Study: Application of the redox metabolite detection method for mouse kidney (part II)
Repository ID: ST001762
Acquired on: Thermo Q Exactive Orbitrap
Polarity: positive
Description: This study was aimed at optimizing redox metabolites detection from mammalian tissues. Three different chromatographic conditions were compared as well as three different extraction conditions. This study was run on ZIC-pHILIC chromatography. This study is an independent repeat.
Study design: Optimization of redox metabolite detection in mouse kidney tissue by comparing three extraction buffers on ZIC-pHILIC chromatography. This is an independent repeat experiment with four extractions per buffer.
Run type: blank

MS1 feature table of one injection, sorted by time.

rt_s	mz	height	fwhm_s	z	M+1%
665	165.091	4.6e4	22	-	-
665	177.112	4.4e4	13	-	-
665	300.202	3.4e4	9	-	-
665	274.910	3.3e4	9	-	-
667	144.927	1.8e5	122	-	-
667	159.100	6.1e4	44	-	-
667	221.074	5.8e4	20	-	-
667	242.175	5.6e4	24	-	-
667	288.196	5.0e4	11	-	-
667	262.165	4.9e4	22	-	-
667	204.159	4.7e4	11	-	-
667	452.881	4.4e4	24	-	-
667	106.086	3.9e4	9	-	-
670	168.946	1.5e5	105	-	-
670	174.992	6.2e4	54	-	-
670	468.389	6.2e4	37	-	-
670	124.097	5.8e4	107	-	-
670	344.892	5.7e4	22	-	-
670	352.922	5.1e4	24	-	-
670	225.196	5.0e4	20	-	-
670	309.227	4.4e4	11	-	-
670	91.054	4.3e4	15	-	-
672	162.929	2.6e5	111	-	-
672	186.944	8.8e4	116	-	-
672	183.138	6.2e4	46	-	-
672	180.102	5.6e4	50	-	-
672	227.200	5.5e4	68	-	-
672	142.086	5.2e4	22	-	-
672	539.164	4.4e4	24	-	-
672	89.071	4.2e4	11	-	-
674	234.918	1.2e5	111	-	-
674	304.899	5.5e4	31	-	-
674	141.051	5.3e4	48	-	-
674	121.101	4.4e4	22	-	-
674	570.458	4.2e4	15	-	-
676	202.922	1.9e5	111	-	-
676	311.945	5.9e4	22	-	-
676	187.133	5.3e4	28	-	-
676	82.014	5.2e4	39	-	-
676	179.128	4.8e4	15	-	-
